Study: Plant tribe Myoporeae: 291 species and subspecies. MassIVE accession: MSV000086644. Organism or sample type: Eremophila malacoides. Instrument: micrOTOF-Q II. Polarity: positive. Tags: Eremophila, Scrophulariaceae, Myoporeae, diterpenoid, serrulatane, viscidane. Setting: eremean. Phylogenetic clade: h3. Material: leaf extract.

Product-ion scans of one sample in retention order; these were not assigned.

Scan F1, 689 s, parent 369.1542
m/z (Th), Intensity (%)
151.0758, 47.9
189.0914, 13.3
268.1063, 16.2
283.0959, 32.0
284.1009, 14.5
298.1193, 100.0
299.1269, 34.0
305.1184, 14.8
311.1299, 15.0
320.1447, 21.6

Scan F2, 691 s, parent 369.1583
m/z (Th), Intensity (%)
151.0766, 54.7
179.0720, 14.4
203.0986, 14.1
283.0989, 27.4
298.1153, 100.0
299.1255, 39.3
311.1278, 29.5
320.1366, 33.1
324.1325, 15.4
351.1512, 17.2

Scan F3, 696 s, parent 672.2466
m/z (Th), Intensity (%)
93.0796, 5.0
105.0694, 11.4
123.0796, 5.4
133.0658, 100.0
134.0668, 11.8
151.0735, 65.4
152.0790, 7.3
177.0539, 22.6
195.0634, 14.1
345.1300, 4.3

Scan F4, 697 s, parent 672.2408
m/z (Th), Intensity (%)
105.0678, 11.3
123.0720, 7.0
133.0656, 100.0
134.0659, 10.4
151.0753, 66.1
177.0564, 24.9
195.0683, 8.5
345.1424, 7.3

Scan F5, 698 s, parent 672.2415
m/z (Th), Intensity (%)
105.0702, 5.4
123.0799, 12.1
133.0639, 100.0
134.0645, 8.8
151.0739, 57.8
177.0575, 26.7
195.0607, 8.5

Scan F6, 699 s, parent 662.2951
m/z (Th), Intensity (%)
105.0711, 9.9
123.0805, 6.8
133.0639, 100.0
134.0685, 17.7
151.0751, 56.8
167.1090, 4.1
317.1724, 7.5
335.1835, 5.2

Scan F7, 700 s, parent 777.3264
m/z (Th), Intensity (%)
133.0639, 100.0
134.0674, 6.6
151.0744, 16.0
173.0526, 4.2
295.1174, 11.5
313.1241, 6.6

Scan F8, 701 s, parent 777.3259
m/z (Th), Intensity (%)
133.0643, 100.0
134.0677, 11.0
151.0727, 14.2
265.1205, 4.3
283.1386, 4.8
295.1190, 9.4
313.1284, 9.3
445.1843, 4.3

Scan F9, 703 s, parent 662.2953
m/z (Th), Intensity (%)
105.0692, 9.7
123.0795, 4.6
133.0643, 100.0
134.0671, 10.5
151.0742, 35.7
152.0777, 6.0
317.1703, 6.4

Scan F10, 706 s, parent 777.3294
m/z (Th), Intensity (%)
105.0707, 4.7
133.0635, 100.0
134.0665, 7.7
151.0751, 18.8
265.1137, 5.7
295.1202, 8.9
313.1265, 10.2
445.1728, 4.4

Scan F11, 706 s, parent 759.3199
m/z (Th), Intensity (%)
133.0639, 100.0
134.0682, 10.5
151.0734, 16.2
295.1204, 10.1
313.1269, 6.2

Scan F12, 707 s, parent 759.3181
m/z (Th), Intensity (%)
105.0677, 4.7
133.0645, 100.0
134.0681, 11.4
151.0755, 10.3
295.1185, 10.0
313.1286, 7.3
445.1778, 4.2

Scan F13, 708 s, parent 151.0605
m/z (Th), Intensity (%)
67.0528, 72.9
77.0372, 53.8
79.0542, 100.0
81.0680, 69.4
91.0553, 35.1
93.0705, 47.2
95.0856, 54.1
103.0522, 32.8
105.0684, 39.3
107.0470, 25.5

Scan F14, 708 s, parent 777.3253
m/z (Th), Intensity (%)
133.0650, 100.0
134.0689, 8.2
151.0744, 21.6
295.1170, 10.0
313.1245, 10.1
445.1817, 5.7

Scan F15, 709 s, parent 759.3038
m/z (Th), Intensity (%)
105.0682, 5.0
131.0648, 4.5
133.0655, 100.0
134.0653, 13.1
151.0776, 9.7
277.0956, 6.3
283.1164, 6.5
295.1154, 15.9
313.1223, 4.2
445.2444, 4.2

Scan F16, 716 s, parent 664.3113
m/z (Th), Intensity (%)
133.0647, 100.0
134.0691, 9.7
151.0734, 39.8
152.0769, 6.1
295.1086, 7.6
313.1232, 4.6
313.1974, 4.0
317.1826, 10.5

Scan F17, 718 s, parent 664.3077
m/z (Th), Intensity (%)
105.0687, 10.8
123.0807, 7.1
133.0641, 100.0
134.0697, 14.7
151.0754, 28.5
152.0766, 6.0
295.1148, 7.7
313.1284, 5.9
317.1548, 4.3

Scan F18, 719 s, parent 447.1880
m/z (Th), Intensity (%)
165.0554, 15.2
181.0840, 53.9
204.0776, 17.0
205.0837, 14.9
219.0989, 100.0
220.1048, 14.9
231.0991, 22.3
249.1147, 14.1
358.1399, 22.7
359.1431, 13.3

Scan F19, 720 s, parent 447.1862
m/z (Th), Intensity (%)
81.0326, 21.1
181.0857, 85.5
204.0791, 23.0
219.1013, 100.0
231.0991, 32.2
233.1170, 16.3
249.1095, 21.0
358.1437, 21.1
380.1563, 18.2
411.1956, 14.9

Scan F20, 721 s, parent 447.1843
m/z (Th), Intensity (%)
81.0335, 14.4
181.0850, 78.7
204.0779, 18.6
219.1006, 100.0
220.1044, 16.2
231.1010, 36.1
249.1102, 13.9
358.1414, 23.4
380.1674, 11.0
411.1756, 10.2

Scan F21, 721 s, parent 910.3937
m/z (Th), Intensity (%)
219.0988, 29.5
220.1071, 5.2
249.1081, 17.1
279.1205, 100.0
280.1273, 18.2
358.1494, 5.6
429.1917, 70.2
430.1951, 8.7
447.1970, 74.0
448.1982, 16.4

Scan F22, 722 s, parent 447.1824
m/z (Th), Intensity (%)
81.0325, 18.1
181.0849, 92.0
204.0779, 25.6
219.1015, 100.0
220.1033, 18.8
231.1016, 34.8
233.1172, 13.2
249.1123, 17.8
358.1409, 30.2
411.1785, 13.5

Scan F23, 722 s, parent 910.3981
m/z (Th), Intensity (%)
181.0803, 8.0
219.1038, 45.6
220.1017, 10.0
249.1114, 25.7
279.1218, 100.0
280.1232, 20.4
429.1859, 76.6
430.1896, 22.8
447.2002, 84.3
448.2094, 23.3

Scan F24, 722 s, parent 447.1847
m/z (Th), Intensity (%)
81.0336, 16.4
181.0849, 76.0
204.0782, 23.4
219.1014, 100.0
220.1037, 13.4
231.1011, 45.2
233.1151, 12.2
249.1126, 12.8
358.1373, 28.7
411.1791, 14.0

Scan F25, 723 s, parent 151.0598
m/z (Th), Intensity (%)
77.0375, 9.1
78.0437, 12.2
89.0377, 12.3
90.0449, 15.1
91.0549, 19.8
105.0346, 31.0
106.0380, 23.4
107.0487, 100.0
108.0568, 20.2
135.0422, 17.7

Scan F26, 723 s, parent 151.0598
m/z (Th), Intensity (%)
77.0382, 13.7
79.0526, 15.7
80.0600, 8.1
90.0465, 11.5
91.0558, 9.1
105.0343, 25.3
106.0394, 11.2
107.0479, 100.0
108.0563, 24.5
135.0458, 11.8

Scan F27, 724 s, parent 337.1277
m/z (Th), Intensity (%)
261.0862, 14.6
275.1054, 13.7
291.1017, 7.3
305.1183, 100.0
306.1216, 39.2
307.1289, 4.1

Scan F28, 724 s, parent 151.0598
m/z (Th), Intensity (%)
77.0372, 12.7
78.0461, 12.5
79.0523, 20.0
90.0468, 13.2
91.0538, 12.4
105.0333, 20.4
106.0405, 15.3
107.0487, 100.0
108.0550, 15.8
135.0450, 12.9

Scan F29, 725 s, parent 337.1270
m/z (Th), Intensity (%)
75.0450, 4.0
261.0872, 10.1
262.0877, 5.6
263.1053, 4.2
275.1096, 9.4
290.0903, 4.8
291.0988, 9.5
305.1158, 100.0
306.1209, 44.8
307.1271, 6.8

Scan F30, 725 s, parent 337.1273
m/z (Th), Intensity (%)
261.0918, 7.1
275.1047, 10.8
290.0901, 5.5
291.0980, 6.3
305.1164, 100.0
306.1229, 30.3
307.1216, 5.1

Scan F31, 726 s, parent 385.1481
m/z (Th), Intensity (%)
151.0749, 36.5
165.0542, 9.8
179.0694, 100.0
180.0740, 11.5
189.0905, 9.3
217.0860, 6.7
308.1404, 4.1
339.1587, 6.3
349.1414, 5.0
367.1544, 4.9

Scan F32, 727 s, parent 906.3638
m/z (Th), Intensity (%)
151.0750, 14.9
219.1010, 100.0
220.1035, 13.5
247.0972, 4.2
385.1613, 11.7

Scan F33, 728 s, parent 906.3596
m/z (Th), Intensity (%)
151.0752, 13.6
219.1010, 100.0
220.1032, 13.0
247.0943, 4.9
367.1521, 5.3
385.1620, 12.6

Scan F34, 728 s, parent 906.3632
m/z (Th), Intensity (%)
151.0749, 12.9
219.1009, 100.0
220.1037, 14.6
247.0946, 4.1
367.1490, 4.3
385.1624, 10.9

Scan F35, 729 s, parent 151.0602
m/z (Th), Intensity (%)
77.0384, 11.5
78.0442, 11.3
79.0535, 18.9
90.0458, 15.4
91.0536, 18.2
105.0332, 28.8
106.0402, 11.8
107.0484, 100.0
108.0549, 14.1
135.0421, 25.3

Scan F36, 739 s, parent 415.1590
m/z (Th), Intensity (%)
151.0729, 32.3
166.0609, 6.8
181.0850, 17.5
195.0693, 10.0
205.0879, 8.7
209.0809, 100.0
210.0878, 9.3
366.1431, 10.5
369.1687, 9.3
397.1599, 8.1

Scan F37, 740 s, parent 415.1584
m/z (Th), Intensity (%)
151.0742, 41.5
179.0704, 10.0
181.0838, 16.9
191.0722, 6.7
195.0666, 7.9
201.0884, 6.9
209.0796, 100.0
210.0839, 14.9
369.1725, 10.7
397.1679, 11.7

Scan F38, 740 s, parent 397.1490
m/z (Th), Intensity (%)
188.0813, 37.0
209.0773, 26.4
219.1015, 100.0
220.1015, 21.4
298.1196, 75.3
314.1129, 81.0
329.1378, 67.4
335.1277, 62.1
336.1341, 76.3
367.1555, 22.4

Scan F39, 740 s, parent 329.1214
m/z (Th), Intensity (%)
255.1053, 11.5
271.1426, 9.4
283.0900, 40.7
283.1241, 19.8
284.0990, 10.9
285.1060, 9.8
298.1195, 100.0
299.0873, 48.2
300.1027, 10.7
314.1098, 26.9

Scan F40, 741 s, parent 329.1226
m/z (Th), Intensity (%)
255.1011, 10.8
271.0916, 5.1
283.0968, 23.8
284.0975, 5.2
298.1187, 100.0
299.1107, 29.8
300.0917, 6.0
314.1098, 12.1

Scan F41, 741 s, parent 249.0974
m/z (Th), Intensity (%)
81.0330, 100.0
82.0357, 5.1
137.0569, 4.8
138.0658, 4.8
148.0510, 12.6
181.0856, 53.8
182.0848, 7.8

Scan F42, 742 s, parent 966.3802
m/z (Th), Intensity (%)
181.0849, 4.3
249.1116, 100.0
250.1149, 14.6
329.1359, 13.5
330.1447, 5.2
397.1613, 20.4
415.1721, 32.9
416.1735, 6.6

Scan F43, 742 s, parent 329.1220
m/z (Th), Intensity (%)
255.1030, 10.4
271.1013, 7.4
283.0971, 33.7
284.0974, 12.0
298.1203, 100.0
299.1158, 25.5
300.1153, 6.2
314.1120, 13.7

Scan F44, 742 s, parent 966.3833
m/z (Th), Intensity (%)
181.0844, 4.2
249.1110, 100.0
250.1128, 18.3
329.1382, 13.4
367.1507, 4.0
397.1635, 18.5
398.1689, 6.7
415.1716, 29.9
416.1791, 9.1

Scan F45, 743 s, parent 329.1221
m/z (Th), Intensity (%)
255.1007, 17.1
271.0978, 7.6
283.0986, 40.1
284.0937, 10.8
298.1194, 100.0
299.1110, 27.4
300.0915, 5.1
314.1144, 17.1

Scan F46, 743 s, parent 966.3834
m/z (Th), Intensity (%)
247.0931, 5.1
249.1111, 100.0
250.1140, 14.2
329.1340, 15.2
367.1527, 4.6
397.1619, 20.9
398.1685, 5.7
415.1739, 28.3
416.1761, 6.2

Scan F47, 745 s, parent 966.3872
m/z (Th), Intensity (%)
151.0706, 4.1
181.0835, 4.1
249.1115, 100.0
250.1147, 14.6
329.1345, 14.2
367.1570, 4.3
397.1644, 22.1
398.1663, 4.2
415.1719, 31.0
416.1789, 6.5

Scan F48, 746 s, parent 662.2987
m/z (Th), Intensity (%)
95.0816, 5.2
105.0684, 12.4
123.0773, 6.6
133.0653, 100.0
133.1689, 5.3
134.0673, 26.6
151.0747, 58.2
152.0753, 5.6
167.1030, 21.1
295.1154, 10.2

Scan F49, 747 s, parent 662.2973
m/z (Th), Intensity (%)
105.0659, 8.1
123.0794, 5.9
133.0645, 100.0
134.0704, 13.1
151.0741, 34.8
152.0790, 7.6
167.1071, 6.6
295.1118, 11.2
295.1525, 5.1
317.1713, 6.2

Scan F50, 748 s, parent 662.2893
m/z (Th), Intensity (%)
105.0689, 9.5
123.0821, 8.3
133.0640, 100.0
134.0696, 9.8
151.0746, 28.2
152.0795, 5.5
167.1070, 17.6
281.1974, 4.4
291.2008, 5.0
317.1880, 6.7

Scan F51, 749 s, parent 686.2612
m/z (Th), Intensity (%)
95.0806, 4.4
105.0681, 9.2
123.0856, 4.8
133.0643, 100.0
134.0674, 10.4
151.0755, 28.5
152.0770, 4.7
191.0713, 23.4
209.0840, 14.8

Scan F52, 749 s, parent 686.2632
m/z (Th), Intensity (%)
105.0684, 10.4
123.0807, 4.7
133.0645, 100.0
134.0700, 11.9
151.0757, 21.2
152.0782, 4.8
191.0675, 24.4
209.0786, 9.4

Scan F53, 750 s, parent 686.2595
m/z (Th), Intensity (%)
123.0797, 7.3
133.0643, 100.0
134.0674, 6.7
151.0744, 30.0
152.0738, 4.3
191.0712, 14.2
209.0821, 8.6

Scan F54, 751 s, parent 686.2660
m/z (Th), Intensity (%)
105.0699, 4.1
123.0773, 9.0
133.0645, 100.0
134.0701, 8.7
151.0744, 22.5
152.0858, 4.6
191.0672, 10.3
209.0788, 8.2
295.1094, 4.3

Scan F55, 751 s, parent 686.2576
m/z (Th), Intensity (%)
105.0683, 8.0
133.0645, 100.0
134.0705, 12.3
151.0732, 31.0
152.0777, 4.2
191.0695, 14.3
209.0823, 7.8

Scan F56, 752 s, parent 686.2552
m/z (Th), Intensity (%)
133.0633, 100.0
134.0677, 11.3
151.0741, 16.5
191.0705, 10.3
209.0788, 9.5
295.1139, 6.3
359.1548, 5.2

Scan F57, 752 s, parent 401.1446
m/z (Th), Intensity (%)
139.0715, 5.2
151.0741, 13.1
165.0545, 100.0
166.0545, 10.0
211.1894, 5.4
219.1050, 4.3
283.1314, 4.8
327.1477, 4.7
334.1341, 5.4
337.1539, 5.2

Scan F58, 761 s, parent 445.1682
m/z (Th), Intensity (%)
181.0857, 100.0
182.0872, 10.0
188.0863, 5.9
195.0667, 18.0
209.0802, 43.0
210.0838, 6.1
219.0982, 14.7
221.0810, 4.7
359.1542, 15.7
409.1593, 7.9

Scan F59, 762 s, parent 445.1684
m/z (Th), Intensity (%)
181.0858, 100.0
182.0878, 9.2
195.0649, 16.7
209.0809, 54.1
219.1017, 20.3
328.1284, 7.0
359.1383, 10.9
399.1804, 7.3
409.1624, 5.8
427.1766, 7.0

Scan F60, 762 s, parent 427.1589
m/z (Th), Intensity (%)
188.0834, 23.3
204.0763, 13.2
209.0808, 25.7
219.0997, 100.0
220.1079, 15.6
328.1321, 33.8
329.1271, 11.4
344.1213, 24.7
344.1627, 10.2
359.1482, 50.4
